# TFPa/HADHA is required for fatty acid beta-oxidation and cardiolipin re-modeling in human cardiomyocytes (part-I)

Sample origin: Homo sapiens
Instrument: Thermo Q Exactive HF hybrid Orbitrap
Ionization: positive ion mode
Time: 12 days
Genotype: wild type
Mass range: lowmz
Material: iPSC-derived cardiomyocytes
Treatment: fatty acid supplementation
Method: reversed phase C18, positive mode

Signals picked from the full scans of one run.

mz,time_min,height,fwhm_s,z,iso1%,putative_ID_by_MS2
904.833,11.13,6.3e7,5,1,64,TG 54:2; C57H106O6 [M+NH4]+
930.848,11.13,1.8e7,5,1,66,
883.772,11.13,6.5e6,6,1,56,C55H104O6 [M+Na]+
910.789,11.13,3.2e6,6,-,-,
909.788,11.15,5.8e6,7,-,-,C57H106O6 [M+Na]+
149.023,11.16,3.3e7,3,-,-,C8H5O3+
149.023,11.20,3.7e7,2,1,9,C8H5O3+
369.352,11.21,3.6e6,4,1,29,C27H45+
722.681,11.22,2.8e6,4,1,55,
367.336,11.22,8.3e6,4,1,29,
131.162,11.22,3.4e6,7,1,6,
149.023,11.24,3.8e7,3,-,-,C8H5O3+
163.133,11.26,3.3e6,20,-,-,
537.524,11.26,3.2e6,5,1,40,
836.806,11.27,1.2e7,5,1,60,C53H102O5 [M+NH4]+
810.791,11.27,5.4e6,4,1,53,TG O-48:0; C51H100O5 [M+NH4]+
956.864,11.27,4.5e6,12,1,70,TG 58:4; C61H110O6 [M+NH4]+
563.540,11.27,2.9e6,5,1,40,
862.822,11.28,7.7e6,5,1,61,C55H104O5 [M+NH4]+
841.762,11.28,5.0e6,5,1,58,C53H102NaO5+
867.777,11.28,2.7e6,6,1,57,
163.133,11.32,3.0e6,4,-,-,
141.000,11.33,3.1e6,36,-,-,
301.141,11.38,1.4e7,17,1,17,
413.266,11.38,3.0e6,17,-,-,
149.023,11.39,3.8e7,3,1,9,C8H5O3+
149.023,11.44,3.4e7,3,-,-,C8H5O3+
163.133,11.46,3.2e6,13,-,-,
149.023,11.47,3.6e7,3,-,-,C8H5O3+
906.848,11.47,1.2e7,5,1,63,TG 54:1; C57H108O6 [M+NH4]+
880.833,11.47,7.6e6,5,1,60,TG 52:0; C55H106O6 [M+NH4]+
932.864,11.47,6.9e6,5,1,68,TG 56:2; C59H110O6 [M+NH4]+
958.879,11.47,3.2e6,6,1,67,TG 58:3; C61H112O6 [M+NH4]+
911.804,11.47,2.9e6,5,1,65,
131.162,11.48,3.5e6,20,-,-,
149.023,11.53,3.6e7,2,-,-,C8H5O3+
149.023,11.55,3.5e7,3,-,-,C8H5O3+
729.652,11.60,1.8e7,6,1,58,
1076.014,11.60,9.8e6,5,1,90,
386.378,11.60,3.5e6,4,-,-,C27H48N+
181.171,11.60,2.6e6,5,-,-,
724.697,11.60,2.6e8,5,1,54,CE 22:1; C49H86O2 [M+NH4]+
369.352,11.61,9.7e8,4,1,29,C27H45+
161.132,11.61,6.0e6,4,1,11,C12H17+
243.211,11.61,5.3e6,4,1,21,C18H27+
175.148,11.61,4.4e6,4,1,11,C13H19+
147.117,11.61,3.8e6,4,-,-,C11H15+
135.117,11.61,3.6e6,4,1,9,
257.226,11.61,2.8e6,4,1,28,
203.179,11.61,2.7e6,4,1,20,
149.132,11.61,2.4e6,4,-,-,
370.343,11.62,3.3e6,4,-,-,
890.853,11.63,2.6e6,5,1,59,
864.838,11.64,1.3e7,5,1,61,C55H106O5 [M+NH4]+
838.822,11.64,8.9e6,5,1,61,C53H108NO5+
565.555,11.64,4.2e6,5,-,-,
591.571,11.64,2.5e6,3,1,41,
163.133,11.67,3.3e6,7,-,-,
149.023,11.71,5.2e7,8,1,6,C8H5O3+
413.266,11.71,3.5e6,22,-,-,
960.895,11.77,2.4e6,5,1,65,TG 58:2; C61H114O6 [M+NH4]+
149.023,11.80,4.0e7,6,-,-,C8H5O3+
934.879,11.80,2.5e6,4,1,58,
301.141,11.84,1.3e7,22,1,18,
163.133,11.84,3.4e6,25,-,-,
149.023,11.85,5.5e7,2,-,-,C8H5O3+
141.000,11.87,3.4e6,30,-,-,
369.351,11.94,2.4e6,3,1,31,C27H45+
149.023,11.94,4.6e7,5,-,-,C8H5O3+
149.023,11.99,5.1e7,3,-,-,C8H5O3+
149.023,12.06,4.9e7,4,1,9,C8H5O3+
149.023,12.11,5.9e7,8,1,8,C8H5O3+
150.027,12.19,4.8e6,3,-,-,
380.279,12.21,6.0e6,59,-,-,C22H38NO4+
279.159,12.22,9.6e7,61,1,17,
391.284,12.22,2.0e7,48,1,25,
205.086,12.22,1.8e7,61,-,-,C12H13O3+
366.264,12.22,1.7e7,51,-,-,C21H36NO4+
478.389,12.22,8.2e6,46,1,36,C29H52NO4+
492.405,12.22,2.8e6,46,1,36,
141.000,12.28,3.5e6,19,-,-,
158.027,12.32,1.1e7,180,-,-,
163.133,12.32,3.4e6,15,-,-,
141.000,12.33,3.6e6,11,1,7,
369.351,12.35,7.5e7,3,1,31,C27H45+
1045.004,12.35,2.0e7,2,1,84,
1027.977,12.35,4.8e6,2,1,79,
1115.083,12.35,4.8e6,3,1,93,
1049.960,12.35,3.5e6,3,1,79,
659.634,12.35,3.4e6,3,1,55,
149.023,12.38,6.1e7,6,-,-,C8H5O3+
367.267,12.38,3.7e6,49,1,14,
191.070,12.40,3.4e6,38,-,-,C11H11O3+
150.027,12.42,5.4e6,4,-,-,
163.133,12.54,3.2e6,4,-,-,
131.162,12.55,5.3e6,56,-,-,
149.023,12.59,5.9e7,7,-,-,C8H5O3+
163.133,12.59,3.1e6,4,-,-,
209.081,12.60,4.2e6,38,-,-,
211.194,12.65,2.8e6,44,-,-,
130.159,12.68,6.2e7,64,1,9,C8H20N+
301.141,12.68,1.4e7,8,1,18,
228.105,12.68,3.7e6,23,1,9,C11H18NO2S+
413.266,12.68,3.2e6,8,1,25,
226.951,12.70,5.2e6,2,1,4,
186.058,12.71,2.9e7,3,1,7,
131.162,12.73,2.8e6,5,-,-,
163.133,12.76,3.0e6,9,-,-,
